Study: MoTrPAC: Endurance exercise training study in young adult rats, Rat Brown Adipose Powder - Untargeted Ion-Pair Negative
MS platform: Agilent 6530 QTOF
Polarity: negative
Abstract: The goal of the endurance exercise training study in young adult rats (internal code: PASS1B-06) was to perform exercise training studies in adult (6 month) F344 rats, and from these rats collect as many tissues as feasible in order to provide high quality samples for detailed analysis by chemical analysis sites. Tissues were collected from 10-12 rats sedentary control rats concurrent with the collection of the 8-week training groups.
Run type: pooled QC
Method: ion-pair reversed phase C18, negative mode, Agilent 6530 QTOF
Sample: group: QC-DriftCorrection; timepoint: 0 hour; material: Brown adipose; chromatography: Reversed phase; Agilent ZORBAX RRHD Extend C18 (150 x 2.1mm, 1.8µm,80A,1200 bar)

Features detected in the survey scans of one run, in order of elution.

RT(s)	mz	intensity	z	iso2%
850	1187.001	3.3e3	-	-
850	1126.997	3.2e3	-	-
850	1162.999	3.2e3	-	-
850	1112.996	3.1e3	-	-
850	1078.998	3.0e3	-	-
850	1086.996	3.0e3	-	-
850	1130.999	2.9e3	-	-
850	1068.993	2.8e3	-	-
850	1177.016	2.8e3	-	-
850	1004.991	2.3e3	-	-
850	295.124	2.1e3	-	-
851	952.996	5.0e3	-	-
851	1016.256	4.3e3	1	-
851	1182.998	3.3e3	-	-
851	1138.999	3.2e3	-	-
851	1097.008	2.9e3	-	-
851	1028.993	2.8e3	-	-
851	1043.007	2.7e3	-	-
851	1134.019	2.6e3	-	-
851	1022.992	2.3e3	-	-
851	966.996	2.1e3	-	-
851	962.992	2.0e3	-	-
852	1037.982	5.7e3	1	-
852	1122.971	4.8e3	-	-
852	1150.998	3.8e3	-	-
852	1179.000	3.7e3	-	-
852	1111.002	3.3e3	-	-
852	1153.000	3.2e3	-	-
852	1084.997	3.2e3	-	-
852	1116.998	3.0e3	-	-
852	1054.998	2.9e3	-	-
852	1050.995	2.9e3	-	-
852	1072.997	2.7e3	-	-
852	1019.010	2.3e3	-	-
852	996.990	2.3e3	-	-
852	988.995	2.2e3	-	-
852	974.988	2.2e3	-	-
852	967.997	2.1e3	-	-
852	280.148	2.0e3	-	-
853	1118.997	3.6e3	-	-
853	694.929	3.5e3	-	-
853	1129.000	3.5e3	-	-
853	1124.997	3.5e3	-	-
853	1191.001	3.5e3	-	-
853	283.125	3.4e3	-	-
853	1120.996	3.1e3	-	-
853	1168.997	3.1e3	-	-
853	1171.001	3.1e3	1	108
853	1080.993	3.1e3	-	-
853	1146.994	3.1e3	-	-
853	1100.997	3.0e3	-	-
853	1106.992	3.0e3	-	-
853	1056.996	3.0e3	-	-
853	1003.989	2.9e3	-	-
853	1058.996	2.8e3	-	-
853	1066.993	2.7e3	-	-
853	1020.991	2.7e3	-	-
853	1060.994	2.7e3	-	-
853	1032.992	2.5e3	-	-
853	910.965	2.5e3	-	-
853	1030.992	2.4e3	-	-
853	586.252	2.3e3	-	-
853	402.281	2.3e3	-	-
853	1124.011	2.3e3	-	-
853	1012.991	2.3e3	-	-
853	1008.988	2.3e3	-	-
853	938.985	2.2e3	-	-
853	990.986	2.2e3	-	-
853	986.993	1.9e3	-	-
854	1166.642	7.5e3	-	-
854	553.277	4.3e3	1	-
854	868.022	4.3e3	-	-
854	1132.999	3.6e3	-	-
854	1135.010	3.4e3	1	88
854	1142.999	3.3e3	1	104
854	1168.024	3.3e3	-	-
854	1070.991	3.2e3	-	-
854	1105.000	3.2e3	-	-
854	1165.013	3.0e3	-	-
854	1065.001	3.0e3	-	-
854	1185.013	3.0e3	-	-
854	1128.025	2.9e3	-	-
854	1090.994	2.8e3	1	106
854	1010.996	2.6e3	-	-
854	998.995	2.2e3	-	-
854	964.993	2.1e3	-	-
854	498.275	2.1e3	-	-
855	1081.670	7.8e3	1	-
855	980.983	4.2e3	-	-
855	1189.002	3.7e3	-	-
855	1175.001	3.3e3	-	-
855	1108.990	3.1e3	-	-
855	1076.005	3.1e3	-	-
855	1026.001	3.0e3	-	-
855	1098.999	3.0e3	-	-
855	1086.004	2.9e3	-	-
855	1048.996	2.9e3	-	-
855	1014.993	2.7e3	-	-
855	415.335	2.5e3	-	-
855	992.991	2.5e3	-	-
